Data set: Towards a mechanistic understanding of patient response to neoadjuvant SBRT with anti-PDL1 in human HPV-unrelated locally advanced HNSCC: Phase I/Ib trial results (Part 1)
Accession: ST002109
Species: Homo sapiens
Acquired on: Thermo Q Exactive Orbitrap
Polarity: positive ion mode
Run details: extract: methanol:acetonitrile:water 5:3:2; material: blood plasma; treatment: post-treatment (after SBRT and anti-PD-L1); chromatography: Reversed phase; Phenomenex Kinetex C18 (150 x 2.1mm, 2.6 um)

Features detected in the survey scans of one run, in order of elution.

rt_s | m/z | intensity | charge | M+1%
207 | 125.059 | 3.0e4 | - | -
207 | 155.101 | 2.8e4 | - | -
207 | 110.080 | 2.0e4 | - | -
207 | 109.102 | 1.8e4 | - | -
207 | 123.092 | 8.4e4 | - | -
207 | 86.037 | 4.5e4 | - | -
207 | 162.077 | 3.9e4 | - | -
207 | 97.053 | 2.8e4 | - | -
207 | 176.101 | 2.7e4 | - | -
207 | 99.044 | 2.6e4 | - | -
207 | 85.048 | 2.0e4 | - | -
207 | 158.071 | 1.8e4 | - | -
207 | 118.040 | 1.7e4 | - | -
208 | 83.040 | 4.1e4 | - | -
208 | 780.551 | 3.4e4 | - | -
208 | 215.104 | 3.3e4 | - | -
208 | 786.600 | 2.4e5 | 1 | 46
208 | 151.098 | 2.4e5 | 1 | 6
208 | 746.569 | 1.3e5 | 1 | 41
208 | 808.583 | 1.1e5 | - | -
208 | 369.351 | 9.5e4 | - | -
208 | 734.568 | 7.6e4 | 1 | 54
208 | 804.551 | 7.4e4 | 1 | 48
208 | 172.072 | 6.7e4 | - | -
208 | 192.124 | 5.8e4 | - | -
208 | 758.568 | 5.8e4 | 1 | 39
208 | 554.176 | 5.5e4 | 1 | 52
208 | 170.092 | 5.1e4 | - | -
208 | 204.124 | 4.9e4 | - | -
208 | 520.340 | 4.8e4 | - | -
208 | 720.553 | 4.8e4 | - | -
208 | 772.584 | 4.7e4 | - | -
208 | 732.552 | 4.7e4 | 1 | 40
208 | 748.583 | 4.6e4 | - | -
208 | 416.364 | 4.4e4 | - | -
208 | 169.145 | 4.4e4 | - | -
208 | 768.550 | 4.2e4 | 1 | 61
208 | 144.077 | 3.3e4 | - | -
208 | 186.087 | 2.9e4 | - | -
208 | 191.129 | 2.8e4 | - | -
208 | 181.145 | 2.8e4 | - | -
208 | 194.092 | 2.5e4 | - | -
208 | 111.021 | 2.5e4 | - | -
208 | 156.113 | 2.3e4 | - | -
208 | 227.154 | 2.3e4 | - | -
208 | 108.081 | 2.1e4 | - | -
208 | 135.092 | 2.0e4 | - | -
208 | 199.180 | 2.0e4 | - | -
208 | 268.263 | 1.9e4 | - | -
208 | 218.140 | 1.9e4 | - | -
208 | 75.032 | 1.8e4 | - | -
208 | 183.124 | 1.8e4 | - | -
208 | 121.040 | 1.7e4 | - | -
208 | 176.082 | 1.5e4 | - | -
208 | 225.139 | 1.5e4 | - | -
208 | 208.156 | 1.5e4 | - | -
209 | 167.129 | 7.7e4 | - | -
209 | 137.107 | 1.9e4 | - | -
209 | 281.165 | 1.9e4 | - | -
209 | 146.117 | 4.2e4 | - | -
209 | 127.123 | 1.9e4 | - | -
209 | 94.066 | 3.9e4 | - | -
210 | 850.250 | 7.2e4 | 1 | 70
210 | 136.022 | 5.2e4 | - | -
210 | 83.041 | 4.1e4 | - | -
210 | 133.076 | 2.7e4 | - | -
210 | 152.071 | 2.7e4 | - | -
210 | 213.142 | 1.9e4 | - | -
210 | 108.064 | 1.8e4 | - | -
210 | 180.113 | 2.8e4 | - | -
210 | 464.131 | 2.6e4 | - | -
210 | 245.114 | 2.5e4 | - | -
210 | 222.098 | 2.3e4 | - | -
211 | 112.051 | 2.0e5 | - | -
211 | 218.103 | 1.9e5 | - | -
211 | 193.108 | 1.2e5 | - | -
211 | 204.088 | 8.4e4 | - | -
211 | 162.090 | 7.1e4 | - | -
211 | 205.108 | 6.7e4 | - | -
211 | 193.072 | 6.5e4 | - | -
211 | 108.069 | 5.5e4 | - | -
211 | 113.060 | 5.3e4 | - | -
211 | 121.059 | 4.3e4 | - | -
211 | 180.090 | 4.1e4 | - | -
211 | 160.087 | 3.2e4 | - | -
211 | 241.119 | 3.1e4 | - | -
211 | 231.135 | 2.9e4 | - | -
211 | 143.045 | 2.7e4 | - | -
211 | 116.107 | 2.3e4 | - | -
211 | 126.074 | 2.3e4 | - | -
211 | 178.080 | 1.9e4 | - | -
211 | 139.123 | 1.7e4 | - | -
211 | 72.058 | 1.5e4 | - | -
211 | 131.037 | 1.4e4 | - | -
211 | 188.093 | 1.0e5 | - | -
211 | 181.108 | 6.9e4 | - | -
211 | 133.051 | 6.6e4 | - | -
211 | 187.097 | 5.4e4 | - | -
211 | 214.109 | 5.2e4 | - | -
211 | 216.124 | 3.8e4 | - | -
